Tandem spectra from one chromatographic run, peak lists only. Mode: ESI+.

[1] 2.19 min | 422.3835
74.0970	10
87.0427	11
88.1109	8
89.0579	14
95.0874	6
127.1066	10
127.1163	25
131.0892	31
133.0844	17
133.0991	7
149.0226	79
195.1226	119
239.1421	14
267.1975	10
377.3157	32
377.3312	73
386.3698	56
387.2859	41
405.1259	6
405.2635	106
405.3194	48
422.3835	999

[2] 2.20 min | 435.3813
59.0618	155
95.0898	12
102.1224	13
109.1037	13
113.0042	10
123.1158	10
127.0820	14
205.1140	13
323.0330	39
334.1807	9
352.1578	18
352.1723	29
352.1988	35
353.1525	18
353.3263	94
355.3446	12
363.3107	18
371.3453	54
377.2014	94
381.3068	107
381.3326	15
399.3285	226
417.3405	277
418.3411	13
435.3826	999

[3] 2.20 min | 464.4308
74.0979	18
88.1124	551
151.1045	18
171.1371	51
183.1216	20
229.1432	17
285.2183	19
292.2995	107
303.2332	259
310.3091	62
321.2432	40
341.0145	21
345.2071	24
404.0656	30
446.3068	59
447.1360	61
447.3093	103
447.3445	24
464.4291	999

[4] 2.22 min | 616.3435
86.0727	99
86.0963	18
213.1042	36
360.1907	10
367.3269	10
423.1912	11
469.3446	18
475.3289	12
475.3451	30
531.2643	6
542.2890	25
556.1713	39
567.3578	13
575.4516	33
581.3885	13
616.3434	999

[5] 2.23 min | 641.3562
59.0661	33
111.0922	457
301.1500	22
521.2449	15
581.2377	15
581.2513	42
581.4022	38
606.3687	31
624.2894	56
624.3565	32
641.3640	999

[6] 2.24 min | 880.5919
119.0867	39
151.0970	41
333.2997	37
350.3266	135
397.2044	64
411.1757	45
531.2725	999
548.3038	428
553.2567	36
624.4457	32
862.5306	46
880.5794	675

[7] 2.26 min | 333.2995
59.0598	67
89.0630	361
95.0885	102
133.0799	201
149.0656	246
151.0955	999
186.1214	332
279.2366	58
315.2775	247
316.1640	495

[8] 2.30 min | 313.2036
91.0547	676
149.0227	825
205.0849	320
239.0704	47
253.0727	36
295.1948	999
313.2068	92

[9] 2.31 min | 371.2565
59.0620	76
71.0837	9
101.0566	14
106.0884	32
111.0495	21
129.0574	34
181.0515	7
199.0198	11
270.2670	13
310.2762	14
313.1656	19
353.3339	35
354.1993	10
354.3242	20
371.2552	999

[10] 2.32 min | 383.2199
81.0711	43
83.0529	80
91.0554	31
104.9903	41
119.0851	469
121.1032	44
133.1066	63
135.0203	61
147.0770	51
147.1140	55
159.0202	68
195.0505	34
211.0558	50
215.0879	41
227.0869	36
297.1219	62
301.1397	999
301.2120	412
323.1787	65
323.2280	54
327.1347	91

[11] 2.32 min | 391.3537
59.0619	72
71.0869	41
121.0289	32
149.0225	999
167.0325	147
261.1450	43
279.1632	92
391.3517	164

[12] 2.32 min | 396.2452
203.1804	33
269.2253	90
287.2380	143
295.1945	999
313.2081	34
336.2184	42
355.2231	140
361.2719	31
379.2850	203

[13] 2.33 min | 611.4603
295.1931	960
333.1480	49
333.1748	41
355.2094	50
355.2261	33
524.3562	70
524.3744	136
551.1747	31
551.2708	31
551.3959	31
551.4392	999
553.2593	78
593.3986	43
611.4589	491

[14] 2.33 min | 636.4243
124.9968	7
184.0728	151
279.1603	31
341.0948	20
341.3134	12
358.2732	30
477.3601	37
477.3823	7
495.3488	7
495.3678	17
495.4142	36
535.4778	40
554.2656	26
558.4141	22
576.3322	7
576.3932	26
618.3507	17
618.3636	17
618.3782	23
618.4036	8
619.2841	31
627.9686	12
636.4283	999

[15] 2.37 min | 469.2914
59.0635	16
191.0011	19
343.2202	296
349.1974	10
409.2561	21
409.2838	75
452.3698	30
469.2930	999

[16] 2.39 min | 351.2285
73.0855	13
85.1029	10
89.0583	14
127.0923	13
133.0863	15
151.0936	124
152.0965	26
193.1187	10
197.1288	11
268.2002	8
310.2192	13
334.3048	164
351.2274	999

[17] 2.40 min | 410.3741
59.0629	270
88.1080	27
121.0979	9
132.1365	37
132.1490	14
133.1001	10
295.1858	19
322.3133	38
323.2186	10
328.2195	15
328.2305	20
339.3361	15
375.2887	16
375.3311	11
393.3137	44
393.3795	11
410.3740	999

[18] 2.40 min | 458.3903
59.0627	213
88.1107	86
102.1304	31
153.0198	119
171.0292	40
180.1166	55
209.1154	29
251.1295	64
301.1495	35
315.1796	289
338.2475	56
369.0954	39
376.3188	158
399.2484	219
399.2704	937
400.2678	41
423.3324	136
441.1962	64
441.2584	171
441.2735	64
441.3192	378
456.8902	87
458.3970	999

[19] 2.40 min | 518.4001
59.0621	41
125.0977	48
159.0660	213
171.0978	83
191.1424	54
219.1359	184
227.1267	253
237.1552	47
245.1384	349
251.1613	171
261.1490	71
265.2502	32
279.1536	112
297.1737	88
301.1503	38
311.1808	43
313.2731	587
325.1660	152
343.2080	81
371.2142	127
381.2968	311
441.3222	94
441.3405	61
458.3337	151
459.2458	31
459.2631	31
469.3134	111
469.3314	256
474.2360	42
483.3655	999
501.3502	64
501.3751	204
501.4120	33
518.4022	452

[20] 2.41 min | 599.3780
107.0496	38
119.0848	9
163.1105	24
217.1547	12
219.1766	73
261.0427	10
263.1311	10
301.1401	39
308.1201	20
321.2086	20
321.2380	26
321.2537	11
340.3117	11
364.1714	8
364.1912	27
470.2335	261
479.1867	14
526.2827	40
531.2587	40
539.1368	14
539.3168	29
581.5056	22
582.3557	10
599.3799	999

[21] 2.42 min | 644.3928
165.0875	19
339.2939	74
393.2902	32
393.3120	20
459.2628	18
459.2922	25
461.2903	14
503.3700	409
503.4236	17
546.3497	27
562.3216	23
584.2527	24
584.3292	36
603.4461	16
626.3555	16
627.3621	25
644.3911	999

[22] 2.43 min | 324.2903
69.0705	35
71.0885	38
84.0803	33
113.0959	70
139.0066	49
149.0230	999
159.1108	57
161.1304	60
161.1522	30
195.1175	33
205.0865	425
219.1672	40
223.1119	215
279.0929	55
279.1592	937
282.1762	126
289.1555	31
289.1728	46
289.2533	130
289.2651	51
306.1957	31
307.2262	47
307.2652	602
324.2875	910

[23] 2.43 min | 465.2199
59.0613	60
119.0845	51
220.1271	346
223.1468	92
225.0679	93
235.1478	999
236.1474	47
237.1613	218
251.1507	31
281.1001	33
281.1135	54
301.1371	57
305.2375	50
313.1431	31
331.1460	867
345.2037	355
345.2284	41
347.3059	62
361.2008	129
364.2655	42
382.2063	35
405.1924	98
405.2325	212
405.2770	53
424.3242	36

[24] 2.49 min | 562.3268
59.0609	13
104.1083	20
119.0887	17
124.0787	5
133.1026	13
307.2680	12
321.2209	13
390.7329	9
411.2103	19
442.1676	10
461.2627	113
501.2146	31
502.2657	5
502.3274	21
503.2590	143
504.3056	98
504.3271	49
544.3520	11
545.2457	5
545.2853	90
545.3092	63
562.3334	999

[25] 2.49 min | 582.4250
184.0744	39
219.1680	45
300.2894	999
341.3072	619
470.1309	46
482.3257	48
506.3611	44
522.2466	32
524.3698	289
526.1682	66
526.1959	40

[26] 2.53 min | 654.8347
337.0238	60
393.0870	61
469.1173	37
525.1812	187
526.1838	34
581.2437	607
582.2476	162
637.3071	999
638.3118	541

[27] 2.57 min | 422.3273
295.2448	53
313.2540	64
321.2099	999
331.2671	30
362.2394	32
381.2318	129
405.2973	123
422.3325	116

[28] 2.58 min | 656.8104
525.1801	51
526.1860	39
527.1874	77
581.2446	199
582.2510	100
583.2495	378
637.3077	628
638.3049	35
639.3128	999
640.3169	97
654.3303	124
656.8080	230

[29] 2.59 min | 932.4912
581.2402	116
637.3053	999
654.3334	420
932.4897	144

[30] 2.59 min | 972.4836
581.2444	186
637.3059	999
638.3126	136
654.3317	390
655.3368	44
972.4810	260

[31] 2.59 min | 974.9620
581.2438	152
637.3065	999
638.3125	149
639.3119	55
654.3365	202
659.2894	697
660.2893	84
966.4475	33
974.9633	566

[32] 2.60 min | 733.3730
97.0763	383
184.0753	84
213.0040	25
377.2076	38
403.2168	106
403.2793	124
451.2325	151
599.4067	24
599.4324	157
614.3615	24
637.3041	28
673.4742	723
674.4058	48
675.2619	61
715.4447	67
733.3783	999

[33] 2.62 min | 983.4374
581.2441	122
582.2480	49
637.3002	999
638.3075	428
654.3337	212
655.3354	112
675.2571	946
676.2670	424
677.2623	45
983.4503	572

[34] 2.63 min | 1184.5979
397.2012	52
531.2747	999
548.2996	129
637.3060	51
1184.6018	484

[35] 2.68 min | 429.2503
295.1946	969
309.2117	84
326.2958	66
369.2335	144
411.3608	31
429.2550	999

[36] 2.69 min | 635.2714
301.1461	122
493.3902	234
494.3848	999
553.2577	487
617.4095	639
635.2649	838

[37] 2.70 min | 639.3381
337.0232	35
338.0291	40
339.0296	36
394.0937	51
395.0954	33
471.1244	34
526.1820	120
527.1877	233
582.2474	264
583.2499	999

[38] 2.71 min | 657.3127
527.1858	34
528.1913	47
581.2472	57
582.2432	40
583.2480	104
584.2529	278
637.3066	146
638.3085	121
639.3138	76
640.3165	999

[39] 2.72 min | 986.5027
525.1770	37
581.2260	48
581.2458	114
637.3069	917
638.3007	153
654.3383	234
655.3367	59
659.2911	215
659.3185	53
660.2747	91
660.3006	119
661.2835	31
675.2645	139
676.2635	150
677.2524	54
682.3680	999
683.3823	55
986.5020	398

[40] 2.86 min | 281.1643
121.0272	49
122.0333	54
123.0327	36
149.0231	522
150.0252	825
151.0272	999
206.0876	75
207.0912	233
281.1650	292

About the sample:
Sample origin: Homo sapiens
Sample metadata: material: HuH-7_Lok liver cell line cells; treatment: BSA-oleate; dose: 200 µM oleate for 24 h; strain: HuH-7_Lok; genotype: PNPLA3 wild type overexpression; medium: delipidated serum DMEM
Title: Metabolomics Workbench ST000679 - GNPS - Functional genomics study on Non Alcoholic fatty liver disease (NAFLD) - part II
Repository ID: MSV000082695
